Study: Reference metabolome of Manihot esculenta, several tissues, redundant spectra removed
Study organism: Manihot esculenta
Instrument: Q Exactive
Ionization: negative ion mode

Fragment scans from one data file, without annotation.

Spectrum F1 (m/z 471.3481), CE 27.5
78.9591:3 152.9957:6 153.0919:1 433.2348:2 471.3485:100

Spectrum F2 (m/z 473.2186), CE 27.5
59.0139:100

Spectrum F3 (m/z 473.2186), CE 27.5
59.0139:100

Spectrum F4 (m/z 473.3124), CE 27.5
279.2331:100

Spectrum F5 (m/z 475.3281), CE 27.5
281.2488:100

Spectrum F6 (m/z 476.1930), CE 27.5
59.0139:9 61.9883:100

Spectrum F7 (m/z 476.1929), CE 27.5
59.0139:24 61.9884:100

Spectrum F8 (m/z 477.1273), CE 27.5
78.9590:8 96.9600:100 96.9692:15

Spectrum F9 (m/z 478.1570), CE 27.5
61.9884:100

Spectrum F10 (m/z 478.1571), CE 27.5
61.9884:100

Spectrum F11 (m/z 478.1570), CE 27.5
61.9883:100

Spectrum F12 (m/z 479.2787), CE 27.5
55.8947:14 59.0139:19 61.9882:100 62.8958:13 159.0582:15 279.2317:29 377.3035:20

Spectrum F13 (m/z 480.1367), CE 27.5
61.9884:100

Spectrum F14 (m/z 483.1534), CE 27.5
78.9590:9 96.9601:100 96.9692:15

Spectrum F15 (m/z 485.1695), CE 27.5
78.9590:7 96.9600:100

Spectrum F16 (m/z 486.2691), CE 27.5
88.0404:53 163.1124:5 337.2178:100 486.2694:14

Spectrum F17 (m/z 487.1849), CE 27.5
78.9591:8 96.9601:100 96.9692:12

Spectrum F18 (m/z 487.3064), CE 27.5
96.9601:1 451.3282:1 487.3063:100

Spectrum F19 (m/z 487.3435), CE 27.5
59.0137:1 423.3285:1 441.3392:1 487.3437:100

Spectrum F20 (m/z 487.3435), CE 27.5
487.3435:100

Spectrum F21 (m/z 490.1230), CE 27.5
78.9590:7 96.9600:100 96.9692:13

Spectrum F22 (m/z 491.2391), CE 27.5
78.9591:70 96.9696:7 152.9959:100 409.2361:39

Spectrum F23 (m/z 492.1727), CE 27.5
61.9884:100

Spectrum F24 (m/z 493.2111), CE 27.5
78.9590:56 96.9697:9 152.9959:100 435.2523:18 493.2102:17

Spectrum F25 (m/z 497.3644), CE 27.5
59.0138:1 153.0922:1 319.7943:1 437.3434:1 497.3646:100

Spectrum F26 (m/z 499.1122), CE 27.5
78.9590:8 96.9600:100

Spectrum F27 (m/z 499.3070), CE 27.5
71.0140:2 455.3177:26 499.3074:100

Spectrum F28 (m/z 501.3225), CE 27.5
457.3329:25 501.3228:100

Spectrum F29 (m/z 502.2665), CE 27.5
61.9884:100

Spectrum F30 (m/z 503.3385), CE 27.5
393.2807:1 405.2779:1 425.3079:1 503.3384:100

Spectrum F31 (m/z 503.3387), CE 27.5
405.2796:1 407.2955:1 425.3063:1 503.3387:100

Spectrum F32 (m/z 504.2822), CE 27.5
61.9884:100

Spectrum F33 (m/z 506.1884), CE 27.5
61.9884:100

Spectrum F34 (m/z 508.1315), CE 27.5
61.9884:100

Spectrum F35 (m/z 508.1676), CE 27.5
61.9884:100

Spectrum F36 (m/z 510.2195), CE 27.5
61.9883:100

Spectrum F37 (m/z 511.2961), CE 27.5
453.3378:66 454.3406:4 511.2964:100

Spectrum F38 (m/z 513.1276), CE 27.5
78.9591:8 96.9602:100 96.9693:13

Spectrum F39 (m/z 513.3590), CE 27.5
56.0614:1 59.0139:10 96.9602:3 152.9968:1 453.3395:5 513.3598:100

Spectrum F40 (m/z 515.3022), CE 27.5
59.0140:5 441.3019:7 471.3121:100 515.3008:38

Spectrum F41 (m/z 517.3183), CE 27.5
59.0137:1 471.3153:1 473.3272:10 517.3174:100

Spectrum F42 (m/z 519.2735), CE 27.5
59.0138:7 61.9882:6 91.0078:4 111.9296:3 358.0038:3 408.9516:4 519.2714:100

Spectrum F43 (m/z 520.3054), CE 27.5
54.9168:76 59.0138:98 70.7394:77 72.2462:97 72.2719:90 218.4117:90 237.1623:100 309.6003:99

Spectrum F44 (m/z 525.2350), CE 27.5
93.0345:70 137.0244:100

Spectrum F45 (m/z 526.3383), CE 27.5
279.2330:100

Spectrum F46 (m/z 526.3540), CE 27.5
453.3380:100

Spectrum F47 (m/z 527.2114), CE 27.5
59.0139:100 141.0170:48

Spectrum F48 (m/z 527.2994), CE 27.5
453.3379:100 455.3539:30 473.3637:16 499.3430:17

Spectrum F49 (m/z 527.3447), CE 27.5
75.0087:100

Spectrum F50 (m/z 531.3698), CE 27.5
78.9590:14 96.9600:17 152.9958:16 433.2370:5 471.3484:100

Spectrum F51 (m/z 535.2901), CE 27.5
82.9541:100

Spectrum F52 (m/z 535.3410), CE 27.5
453.3378:100 535.3409:59

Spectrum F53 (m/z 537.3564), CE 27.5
455.3537:100 537.3566:60

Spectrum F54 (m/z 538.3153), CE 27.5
61.9883:100 453.3375:15 538.3152:72

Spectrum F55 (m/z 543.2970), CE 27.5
59.0139:100

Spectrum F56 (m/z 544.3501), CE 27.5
59.0139:100 255.2333:18

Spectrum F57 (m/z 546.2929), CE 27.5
61.9883:100

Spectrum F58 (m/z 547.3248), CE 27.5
61.9884:100

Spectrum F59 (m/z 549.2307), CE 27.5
129.0557:100 156.0667:9

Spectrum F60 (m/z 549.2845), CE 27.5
59.0139:11 78.8893:6 78.9591:34 79.9575:43 96.9601:11 152.9953:6 156.9373:5 194.0860:6 194.9001:7 262.7982:6 277.2158:26 298.3524:7 404.4349:5 471.2633:8 476.9832:7 487.2932:6 517.5789:6 529.3591:6 549.2906:100

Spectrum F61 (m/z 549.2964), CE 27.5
78.9590:6 96.9600:100

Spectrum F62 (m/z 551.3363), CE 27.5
199.1704:5 469.3326:100 551.3361:59

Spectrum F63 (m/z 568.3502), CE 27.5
59.0139:100 279.2331:21
